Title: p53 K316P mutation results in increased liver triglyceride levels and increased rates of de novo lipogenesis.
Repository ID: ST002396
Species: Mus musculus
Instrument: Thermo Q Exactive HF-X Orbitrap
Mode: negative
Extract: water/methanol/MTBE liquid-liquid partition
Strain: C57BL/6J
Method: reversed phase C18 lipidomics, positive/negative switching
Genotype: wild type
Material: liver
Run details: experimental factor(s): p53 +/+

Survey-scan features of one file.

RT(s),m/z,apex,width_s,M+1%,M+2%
120,398.988,8.1e4,12,-,-
121,498.381,1.9e5,26,-,-
121,340.203,1.4e5,27,-,-
121,413.004,1.3e5,23,-,-
121,473.283,1.2e5,23,-,-
121,323.190,1.2e5,21,-,-
121,515.014,1.1e5,5,-,-
121,250.936,8.5e4,10,-,-
121,569.025,8.4e4,9,-,-
121,339.007,8.3e4,8,-,-
122,862.612,4.1e5,8,-,-
122,315.254,3.4e5,18,-,-
122,300.991,1.3e5,14,-,-
122,408.992,1.1e5,16,-,-
122,204.989,1.0e5,42,-,-
122,336.991,9.6e4,12,-,-
122,262.995,9.0e4,13,-,-
122,308.998,8.8e4,13,-,-
124,206.972,1.1e5,24,-,-
124,284.020,9.5e4,12,-,-
124,500.998,9.3e4,10,-,-
124,648.045,7.5e4,14,-,-
125,291.200,2.8e5,19,-,-
125,391.001,1.4e5,68,-,-
125,216.989,1.2e5,49,-,-
125,296.997,1.0e5,13,-,-
125,365.164,1.0e5,11,-,-
125,259.001,9.8e4,12,-,-
126,421.227,1.9e5,17,-,-
126,563.319,1.6e5,15,-,-
126,395.232,1.5e5,14,-,-
126,310.178,1.3e5,13,-,-
126,471.334,1.2e5,17,-,-
126,422.251,1.2e5,8,-,-
126,350.989,1.0e5,24,-,-
128,619.290,9.7e5,12,37,-
128,555.273,2.0e5,23,-,-
128,473.004,1.1e5,50,-,-
128,327.191,7.8e4,10,-,-
129,596.335,5.7e5,19,39,-
129,432.222,5.6e5,21,34,-
129,502.294,4.2e5,19,29,-
129,337.206,3.2e5,34,-,-
129,327.180,1.7e5,28,-,-
129,459.099,1.4e5,15,-,-
129,457.101,1.4e5,18,-,-
129,264.991,1.1e5,48,-,-
129,455.014,1.1e5,19,-,-
129,347.012,1.1e5,20,-,-
129,432.992,9.9e4,26,-,-
129,375.007,9.9e4,5,-,-
129,311.223,9.7e4,9,-,-
129,331.022,9.0e4,12,-,-
130,305.023,1.8e5,51,-,-
130,843.065,1.5e5,60,-,-
130,373.011,1.4e5,23,-,-
130,295.228,1.3e5,19,-,-
130,683.043,1.1e5,26,-,-
130,323.013,8.1e4,8,-,-
130,475.020,8.0e4,16,-,-
131,326.188,4.8e5,36,-,-
131,1365.976,1.9e5,60,-,-
131,405.261,1.5e5,20,-,-
131,442.995,8.3e4,11,-,-
133,562.316,5.0e5,19,-,-
133,312.255,1.5e5,20,-,-
133,268.985,1.0e5,8,-,-
133,250.995,9.2e4,26,-,-
134,1201.839,1.6e5,120,-,-
134,405.017,1.3e5,39,-,-
134,332.998,1.2e5,17,-,-
134,368.998,1.1e5,22,-,-
134,512.396,1.1e5,13,-,-
134,262.994,7.4e4,12,-,-
136,653.302,2.4e5,18,-,-
136,490.996,1.3e5,13,-,-
136,242.986,1.2e5,64,-,-
136,318.982,9.3e4,16,-,-
137,459.026,9.7e4,15,-,-
137,492.991,9.3e4,19,-,-
139,680.319,1.4e5,12,-,-
139,452.037,1.3e5,8,-,-
139,204.989,1.1e5,50,-,-
139,540.089,8.9e4,15,-,-
140,327.233,3.4e5,19,-,-
140,507.273,1.2e5,8,-,-
140,451.019,8.0e4,17,-,-
141,863.611,1.7e5,27,-,-
141,341.004,1.5e5,87,-,-
141,399.007,1.2e5,7,-,-
141,680.036,1.1e5,11,-,-
141,324.991,9.2e4,15,-,-
141,331.001,7.7e4,12,-,-
142,862.585,3.7e5,23,-,-
142,286.993,1.4e5,70,-,-
142,313.239,1.3e5,12,-,-
142,526.285,1.3e5,12,-,-
142,1265.981,1.2e5,28,-,-
142,500.998,1.1e5,14,-,-
144,590.338,6.1e5,17,-,-
144,862.633,2.1e5,15,-,-
144,236.996,1.2e5,51,-,-
144,624.204,9.0e4,11,-,-
144,320.997,8.6e4,11,-,-
145,592.266,1.7e5,14,-,-
145,656.319,1.6e5,19,-,-
145,423.007,1.1e5,32,-,-
145,408.992,9.8e4,39,-,-
145,405.016,9.7e4,35,-,-
147,297.244,3.3e5,27,28,-
147,245.004,9.4e4,12,-,-
148,303.233,9.1e5,19,24,-
148,1107.664,2.1e5,11,58,-
148,1665.956,1.8e5,28,-,-
148,479.297,1.5e5,18,-,-
148,418.995,1.3e5,31,-,-
148,452.037,1.2e5,46,-,-
148,481.010,1.1e5,15,-,-
148,464.998,9.0e4,14,-,-
148,425.004,8.7e4,11,-,-
148,455.014,8.4e4,16,-,-
148,336.991,8.3e4,17,-,-
148,284.997,7.1e4,11,-,-
150,218.741,1.9e5,18,-,-
150,305.216,1.7e5,22,-,-
150,401.003,1.5e5,22,-,-
150,862.529,1.3e5,14,-,-
150,242.987,1.2e5,7,-,-
150,365.004,1.1e5,19,-,-
150,615.350,1.1e5,11,-,-
150,250.995,9.5e4,20,-,-
151,538.315,5.8e5,19,35,-
151,314.988,1.6e5,94,-,-
152,478.295,5.6e5,16,-,-
152,254.986,1.4e5,72,-,-
152,413.004,1.0e5,30,-,-
152,367.000,8.2e4,15,-,-
152,361.010,7.9e4,11,-,-
152,431.013,7.6e4,15,-,-
152,257.004,7.6e4,11,-,-
153,279.233,1.3e6,17,20,-
153,554.326,1.7e5,8,-,-
153,264.991,1.5e5,30,-,-
153,433.010,1.1e5,16,-,-
155,1083.663,2.8e5,11,-,-
155,632.319,2.2e5,16,-,-
155,604.235,1.6e5,7,-,-
155,600.204,1.6e5,7,-,-
155,1019.611,1.5e5,6,-,-
155,568.266,1.5e5,18,-,-
155,581.322,1.5e5,17,-,-
155,302.031,1.4e5,32,-,-
155,505.257,1.2e5,5,-,-
156,511.376,1.7e5,27,-,-
156,440.999,1.1e5,90,-,-
156,360.991,8.3e4,15,-,-
158,434.237,1.9e5,23,-,-
158,358.994,1.5e5,34,-,-
159,295.228,2.1e5,19,-,-
159,367.019,1.2e5,12,-,-
160,450.263,2.0e5,19,-,-
162,332.998,9.1e4,33,-,-
162,499.020,7.1e4,14,-,-
163,476.279,1.1e6,13,23,-
163,669.051,7.3e4,10,-,-
163,319.000,6.8e4,12,-,-
164,863.543,3.6e5,15,35,-
164,526.294,1.4e5,19,-,-
164,318.982,8.8e4,28,-,-
164,430.995,6.9e4,17,-,-
165,863.620,1.5e5,18,-,-
165,862.542,1.3e5,9,-,-
165,1228.829,9.7e4,26,-,-
165,452.338,9.6e4,17,-,-
165,350.989,8.1e4,20,-,-
165,375.007,6.0e4,10,-,-
165,280.985,5.4e4,10,-,-
167,1185.833,1.2e5,28,-,-
167,302.206,1.1e5,11,-,-
167,648.048,1.0e5,17,-,-
167,365.004,9.5e4,11,-,-
167,485.279,7.8e4,17,-,-
168,571.290,1.2e5,12,-,-
168,861.621,1.2e5,13,-,-
168,1765.947,1.1e5,7,-,-
168,305.249,9.4e4,15,-,-
169,339.200,1.1e6,39,25,-
169,530.326,4.5e5,20,-,-
169,466.294,1.5e5,19,-,-
169,526.315,1.3e5,17,-,-
169,863.590,1.3e5,9,-,-
169,218.745,8.2e4,13,-,-
172,590.347,7.2e5,21,40,-
172,498.042,9.1e4,9,-,-
172,248.996,7.2e4,16,-,-
174,299.069,1.5e5,76,-,-
174,531.329,1.4e5,20,-,-
174,1265.981,9.6e4,23,-,-
174,1216.832,9.5e4,17,-,-
174,435.007,8.2e4,9,-,-
174,467.014,7.0e4,18,-,-
175,232.984,1.0e5,9,-,-
175,1800.119,9.0e4,17,-,-
176,316.984,9.0e4,21,-,-
176,355.020,7.8e4,9,-,-
176,442.020,7.0e4,13,-,-
177,464.998,9.1e4,20,-,-
177,437.023,8.3e4,17,-,-
179,439.001,6.7e4,21,-,-
180,862.607,4.1e5,12,39,-
180,580.340,2.5e5,12,-,-
180,863.502,2.1e5,9,-,-
180,302.219,1.7e5,16,-,-
180,399.007,8.2e4,20,-,-
181,502.295,1.3e5,16,-,-
181,466.354,1.2e5,19,-,-
183,523.002,7.5e4,12,-,-
184,235.926,1.6e5,14,-,-
185,1075.072,1.0e5,11,-,-
188,680.038,9.5e4,12,-,-
188,410.988,6.7e4,9,-,-
190,204.989,1.3e5,9,-,-
190,423.007,1.1e5,13,-,-
190,331.000,8.3e4,29,-,-
191,864.540,1.3e5,7,-,-
191,1265.979,1.3e5,10,-,-
191,1216.830,1.3e5,12,-,-
191,308.998,1.1e5,27,-,-
192,286.993,1.4e5,12,-,-
192,307.000,1.4e5,26,-,-
192,381.232,1.4e5,11,-,-
192,314.987,1.2e5,22,-,-
192,408.992,1.1e5,8,-,-
192,487.021,1.0e5,14,-,-
194,862.624,3.8e5,14,-,-
195,452.998,1.3e5,9,-,-
195,465.017,1.2e5,12,-,-
195,394.994,1.1e5,9,-,-
195,428.997,9.8e4,15,-,-
196,530.303,3.0e5,21,-,-
196,536.245,1.1e5,8,-,-
198,1135.756,1.8e5,27,-,-
198,1157.571,1.5e5,7,104,-
198,356.998,1.4e5,13,-,-
198,379.001,1.1e5,36,-,-
198,264.991,1.0e5,15,-,-
199,580.235,5.2e5,19,-,-
199,341.109,1.4e5,27,-,-
200,281.249,4.1e5,20,29,-
200,266.987,1.9e5,49,-,-
200,528.310,1.8e5,13,-,-
200,492.991,1.2e5,9,-,-
202,640.256,3.8e5,19,-,-
202,1061.680,3.4e5,18,66,-
202,258.021,2.2e5,34,-,-
203,1103.652,5.6e5,16,-,-
203,708.244,2.7e5,19,-,-
203,540.569,2.5e5,8,-,-
203,686.260,2.5e5,19,-,-
203,653.512,2.2e5,25,-,-
203,391.001,1.5e5,95,-,-
203,304.984,1.4e5,51,-,-
203,373.010,1.4e5,51,-,-
203,278.987,1.0e5,57,-,-
204,1530.996,7.0e5,13,98,-
204,608.319,6.2e5,19,-,-
204,862.609,4.2e5,37,42,-
204,564.345,4.1e5,15,46,-
204,1171.638,3.6e5,16,70,-
204,557.321,3.2e5,18,-,-
204,540.105,3.0e5,10,-,-
204,1203.576,2.5e5,16,-,-
204,1557.010,2.5e5,10,-,-
204,1089.583,2.4e5,14,-,-
204,1068.722,2.3e5,10,-,-
204,625.232,2.2e5,19,-,-
204,305.022,1.9e5,7,-,-
204,676.307,1.9e5,21,-,-
204,341.004,1.7e5,48,-,-
204,455.014,1.6e5,42,-,-
204,284.020,1.5e5,31,-,-
204,324.991,1.4e5,20,-,-
204,343.000,1.4e5,13,-,-
204,254.986,1.3e5,73,-,-
206,947.612,7.0e5,8,41,-
206,481.258,3.9e5,22,-,-
206,1598.980,3.8e5,10,65,-
206,540.553,3.3e5,15,-,-
206,1666.964,2.9e5,15,-,-
206,685.255,2.6e5,18,-,-
206,540.090,2.2e5,22,-,-
206,1134.583,2.0e5,15,-,-
206,483.007,1.6e5,11,-,-
206,440.999,1.6e5,85,-,-
207,218.737,4.1e5,32,-,-
207,1104.653,2.9e5,16,-,-
207,242.986,1.7e5,29,-,-
207,323.013,1.1e5,14,-,-
207,308.998,1.1e5,27,-,-
209,435.024,1.7e5,14,-,-
209,368.998,1.1e5,57,-,-
209,296.997,1.0e5,61,-,-
210,671.269,8.5e5,10,36,43
210,698.287,3.1e5,22,-,-
210,863.502,2.2e5,27,-,-
210,382.995,1.4e5,14,-,-
210,376.986,9.8e4,28,-,-
212,980.671,1.9e5,9,-,-
212,572.385,1.5e5,20,-,-
212,386.988,8.0e4,22,-,-
213,288.293,3.8e5,20,-,-
213,1665.957,1.6e5,16,-,-
213,843.067,1.4e5,32,-,-
213,327.006,1.4e5,27,-,-
214,331.021,1.3e5,11,-,-
214,497.095,9.7e4,7,-,-
214,374.988,8.2e4,11,-,-
214,244.985,7.5e4,9,-,-
215,485.280,1.9e5,18,-,-
215,218.733,1.8e5,11,-,-
215,1201.838,1.5e5,62,-,-
215,267.144,1.2e5,41,-,-
215,643.483,1.2e5,11,-,-
215,542.175,1.1e5,8,-,-
215,527.014,1.0e5,11,-,-
215,305.003,9.7e4,20,-,-
215,395.012,7.4e4,8,-,-
217,863.533,3.8e5,12,-,-
217,520.267,3.4e5,15,-,-
217,405.016,1.3e5,17,-,-
217,430.995,1.1e5,28,-,-
217,334.994,1.0e5,20,-,-
217,894.046,9.4e4,20,-,-
218,552.204,2.9e5,16,-,-
218,380.997,1.1e5,41,-,-
218,487.020,1.1e5,41,-,-
218,387.026,9.5e4,12,-,-
218,235.926,9.4e4,8,-,-
218,367.000,8.5e4,16,-,-
218,445.011,8.5e4,18,-,-
218,452.999,7.3e4,7,-,-
220,336.991,1.1e5,16,-,-
220,365.004,9.7e4,8,-,-
220,320.997,8.1e4,7,-,-
221,540.090,1.2e5,46,-,-
221,356.998,1.1e5,29,-,-
221,505.012,1.1e5,27,-,-
221,653.513,1.1e5,23,-,-
221,350.989,1.0e5,38,-,-
222,553.327,2.6e5,12,-,-
222,864.534,1.4e5,19,-,-
222,310.178,1.4e5,12,-,-
222,1216.830,9.5e4,22,-,-
222,469.030,9.3e4,23,-,-
222,354.204,9.3e4,12,-,-
222,250.995,8.8e4,11,-,-
222,418.995,7.8e4,16,-,-
224,484.332,3.0e5,19,-,-
224,585.264,2.0e5,14,-,-
224,864.516,1.1e5,10,-,-
224,280.984,9.6e4,8,-,-
224,339.007,8.3e4,12,-,-
225,578.220,1.7e5,12,-,-
225,204.989,1.2e5,38,-,-
225,420.991,1.0e5,12,-,-
225,248.996,9.6e4,42,-,-
225,379.001,8.8e4,27,-,-
225,592.471,8.6e4,22,-,-
225,396.991,8.3e4,14,-,-
226,592.363,2.2e5,22,-,-
226,442.995,1.1e5,8,-,-
226,490.995,9.7e4,15,-,-
226,481.010,9.3e4,11,-,-
226,245.004,8.6e4,11,-,-
226,421.227,8.5e4,34,-,-
226,319.000,7.9e4,23,-,-
228,546.283,2.2e5,12,-,-
228,525.018,1.1e5,23,-,-
228,279.164,9.4e4,27,-,-
228,501.037,9.0e4,13,-,-
228,355.019,8.4e4,23,-,-
228,444.993,8.3e4,13,-,-
228,499.002,8.1e4,7,-,-
228,410.989,7.7e4,14,-,-
228,398.988,7.6e4,17,-,-
229,532.342,1.5e5,19,-,-
229,483.008,1.1e5,17,-,-
229,315.007,9.5e4,14,-,-
229,385.011,9.3e4,28,-,-
229,323.013,9.2e4,19,-,-
229,401.004,8.9e4,26,-,-
229,475.001,8.8e4,23,-,-
230,1185.834,1.4e5,20,-,-
230,366.982,7.7e4,8,-,-
232,863.551,3.2e5,24,34,-
232,301.218,1.1e5,12,-,-
232,367.019,9.7e4,9,-,-
232,409.011,7.3e4,13,-,-
232,479.014,6.8e4,7,-,-
233,489.278,1.4e5,23,-,-
